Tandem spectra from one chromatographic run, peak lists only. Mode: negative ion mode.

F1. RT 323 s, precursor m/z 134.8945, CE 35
59.0135:19 92.0249:20 99.9253:36 107.0357:34 134.8944:100

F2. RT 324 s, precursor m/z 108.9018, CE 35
50.4942:90 50.8173:86 67.3113:96 73.9979:100 82.3590:87 83.4857:82 103.1184:88

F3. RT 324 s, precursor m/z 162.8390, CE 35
61.9879:28 75.9340:23 119.0497:28 162.8391:100

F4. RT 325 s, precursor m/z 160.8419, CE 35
51.9113:22 58.0039:23 59.0135:53 71.0133:24 96.1138:20 126.8344:23 160.8415:100

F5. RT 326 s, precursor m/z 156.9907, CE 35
59.0135:100

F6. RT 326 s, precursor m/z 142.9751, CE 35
59.0135:100

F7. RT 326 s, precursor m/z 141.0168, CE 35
59.0135:100

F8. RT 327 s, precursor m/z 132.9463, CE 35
59.0133:100 59.6910:27 74.1988:30 75.7517:27 80.4737:29 115.8265:27 119.2005:28

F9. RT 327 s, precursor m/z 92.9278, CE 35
54.0807:49 59.0134:60 64.0062:57 65.0142:100 86.9014:52

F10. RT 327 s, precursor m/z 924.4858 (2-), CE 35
78.9587:100 85.0647:4 96.9691:9 128.0349:5 149.9802:5 149.9871:5 150.0074:4 157.9170:11 158.9250:16 189.8867:4 255.3856:5 258.5576:4 282.1098:4 291.3317:4 320.5663:4 371.1561:5 442.1932:10 532.2253:5 603.2607:12 680.3211:4 839.5527:10 924.4935:25

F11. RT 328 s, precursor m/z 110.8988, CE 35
65.9482:100 71.9599:100 90.0943:84

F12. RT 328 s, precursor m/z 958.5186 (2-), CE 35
78.9587:100 88.0398:5 96.9690:6 128.0348:6 157.9169:6 158.9249:18 173.5242:4 173.5332:9 173.5624:8 181.0978:4 207.0770:4 331.1620:5 442.1939:20 460.2050:4 603.2626:22 907.6101:7 958.5153:23

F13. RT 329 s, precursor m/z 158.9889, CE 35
59.0135:100 61.0177:6

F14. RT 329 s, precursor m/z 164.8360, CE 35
52.1092:23 53.5740:24 60.9473:25 88.7399:22 103.2856:27 111.7897:22 121.0290:50 164.8355:100

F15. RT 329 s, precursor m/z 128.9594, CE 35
50.6791:90 57.0341:100 66.7979:68 75.1584:81 83.4779:73 89.8922:83 107.8709:85

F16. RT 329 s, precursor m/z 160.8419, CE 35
55.0162:13 59.0134:39 60.0166:16 71.0134:31 85.0291:16 134.8679:14 138.1658:13 160.8417:100

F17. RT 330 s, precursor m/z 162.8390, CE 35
106.0291:16 108.8815:16 157.0092:17 162.8386:100

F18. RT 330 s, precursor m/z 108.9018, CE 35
54.3838:100 66.9697:78 67.6154:86 73.8319:74 81.4776:81 94.9288:73 104.6265:76

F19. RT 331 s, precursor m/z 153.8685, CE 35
53.2544:21 71.8162:19 84.8864:21 102.6920:22 113.1986:26 135.6159:24 136.3024:21 153.8684:100

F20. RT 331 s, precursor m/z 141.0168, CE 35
59.0135:100

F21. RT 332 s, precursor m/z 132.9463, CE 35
58.9820:20 59.0135:100 128.8688:21

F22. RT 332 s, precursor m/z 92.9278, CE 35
52.0766:43 59.0135:47 65.0140:100 78.7325:51 83.7742:54

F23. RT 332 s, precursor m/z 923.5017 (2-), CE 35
52.4966:5 56.7600:5 59.3013:6 78.9587:100 92.9274:6 105.4582:6 157.9171:9 158.9249:18 237.7883:6 238.1200:8 282.1093:9 371.1560:10 532.2262:21 557.1348:6 860.0452:6 902.3791:5 907.6111:6 923.5057:25 925.6181:9 993.5567:6 1099.6362:6 1544.2727:7

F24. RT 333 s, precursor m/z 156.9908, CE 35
59.0135:100

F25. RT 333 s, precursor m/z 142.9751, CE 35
59.0135:100

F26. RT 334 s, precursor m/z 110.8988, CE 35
56.0565:88 60.0390:86 84.9340:100

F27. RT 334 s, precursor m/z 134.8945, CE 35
59.0134:13 62.0852:13 77.0047:14 80.0428:13 92.0247:19 97.0257:14 99.9253:26 131.9198:13 134.8942:100

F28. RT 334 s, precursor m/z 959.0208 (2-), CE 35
78.9587:100 88.0399:4 96.9692:6 127.0507:7 157.9170:10 158.9250:14 207.0771:4 442.1949:15 460.2053:5 603.2639:22 604.2655:5 907.6124:6 959.0154:22

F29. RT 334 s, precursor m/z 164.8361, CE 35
103.0975:38 121.0289:75 154.1598:34 164.8356:100

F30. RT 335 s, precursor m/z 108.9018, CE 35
50.0755:83 93.0991:97 93.9453:84 103.0388:100 105.9390:86

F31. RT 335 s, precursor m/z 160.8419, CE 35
59.0135:50 60.0167:21 71.0134:36 88.0536:19 136.8240:21 141.8219:18 160.8420:100

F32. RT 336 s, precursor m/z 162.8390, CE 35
55.0847:23 58.9104:23 103.0282:30 162.8385:100

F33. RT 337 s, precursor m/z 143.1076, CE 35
59.0135:100 143.1073:18

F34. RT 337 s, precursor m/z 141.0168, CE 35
59.0135:100

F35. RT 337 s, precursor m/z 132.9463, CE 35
59.0134:100 71.0133:49 107.1066:47 114.0408:43

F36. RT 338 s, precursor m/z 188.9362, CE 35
59.0134:100 71.0134:70 114.9866:51 115.0029:75 160.9764:60 168.8133:52

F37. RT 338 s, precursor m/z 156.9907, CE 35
59.0135:100

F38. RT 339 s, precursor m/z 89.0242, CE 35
55.5977:19 56.1011:20 61.9065:18 65.7294:16 79.8053:22 81.3958:19 89.0241:100

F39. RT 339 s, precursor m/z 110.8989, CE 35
53.3136:100 59.5381:83 63.8442:88 69.2753:80 69.7887:87 73.6633:88 91.9345:96 96.8693:85

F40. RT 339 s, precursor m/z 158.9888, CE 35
59.0135:100 61.0176:5

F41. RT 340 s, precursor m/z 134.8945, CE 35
59.0133:32 65.0215:17 71.0005:19 73.9386:20 92.0250:39 99.9252:50 134.8940:100

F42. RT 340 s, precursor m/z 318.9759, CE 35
78.9587:45 92.9277:4 94.9247:5 149.9792:5 150.0006:4 152.9954:65 171.0058:28 245.0429:100

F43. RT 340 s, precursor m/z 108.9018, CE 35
54.1185:84 56.4977:89 63.9562:89 73.2871:82 80.3149:83 99.8363:100 108.9015:100

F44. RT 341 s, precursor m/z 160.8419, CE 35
59.0134:61 60.0168:76 66.9040:44 71.0133:47 80.0798:64 160.8416:100

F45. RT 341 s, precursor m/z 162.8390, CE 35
52.5111:53 57.6802:46 60.4854:52 61.9879:73 67.8323:49 73.4884:46 96.7695:49 100.3406:55 114.9662:53 115.7035:50 117.6346:58 162.8386:100

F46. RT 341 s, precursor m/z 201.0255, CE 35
59.0135:100 99.8511:10 149.9982:13 150.0187:12 164.8356:13 168.1761:10

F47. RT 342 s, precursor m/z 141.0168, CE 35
59.0135:100

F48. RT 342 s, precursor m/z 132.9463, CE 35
53.0754:22 56.0126:19 59.0133:100 70.0690:23 113.9476:27

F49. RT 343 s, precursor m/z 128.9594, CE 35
52.3910:86 57.0340:100 59.4453:97 61.7197:85 80.8016:90 87.4980:81 102.6506:85 106.4000:93 117.0524:99

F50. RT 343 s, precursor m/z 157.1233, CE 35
59.0135:100

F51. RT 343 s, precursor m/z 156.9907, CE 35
59.0135:100

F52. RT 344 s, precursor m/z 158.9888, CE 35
59.0135:100 61.0176:4

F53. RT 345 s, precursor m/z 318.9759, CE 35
94.9245:72 145.0120:65 189.0976:97 245.0437:100 272.2093:62 272.2282:64 277.0746:65

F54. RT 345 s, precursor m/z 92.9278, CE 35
56.4414:44 58.0792:42 59.0134:75 65.0142:100 66.4093:42 88.5338:41 88.6036:44

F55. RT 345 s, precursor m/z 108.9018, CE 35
58.7961:86 64.7086:94 67.2614:93 83.3456:99 88.9903:88 90.6101:86 101.9661:100

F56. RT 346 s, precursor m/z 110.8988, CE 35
53.5679:85 55.3965:91 60.3148:95 62.9992:88 63.1026:92 67.7892:100 85.4090:93 105.1433:91 105.3510:100

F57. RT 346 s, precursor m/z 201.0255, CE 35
51.2218:10 59.0135:100 60.1341:12 66.3194:9 72.7754:9 78.4955:11 79.5065:10 169.3607:9 173.5541:31 175.6948:11

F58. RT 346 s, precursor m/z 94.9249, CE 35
52.3034:83 70.1795:81 74.6137:94 74.6660:90 83.6185:81 88.2575:93 88.7087:82 92.5048:100

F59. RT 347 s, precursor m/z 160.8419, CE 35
59.0134:100 60.0167:57 87.9399:39 93.9583:45 106.0203:38 142.1734:36 149.9778:46 149.9908:49 150.0035:57 160.8416:65

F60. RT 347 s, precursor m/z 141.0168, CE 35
59.0135:100

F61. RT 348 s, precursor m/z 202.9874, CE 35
59.0135:100 143.1073:55 174.9920:35 196.8825:18

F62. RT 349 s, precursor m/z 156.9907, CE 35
59.0135:100

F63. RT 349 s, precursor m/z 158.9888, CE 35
59.0135:100 61.0178:5

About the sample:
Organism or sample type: Vibrio cholerae
Acquired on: Thermo Fusion Orbitrap
Run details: method: hilic neg; material: bacterial cells; strain: N16961 background
Study: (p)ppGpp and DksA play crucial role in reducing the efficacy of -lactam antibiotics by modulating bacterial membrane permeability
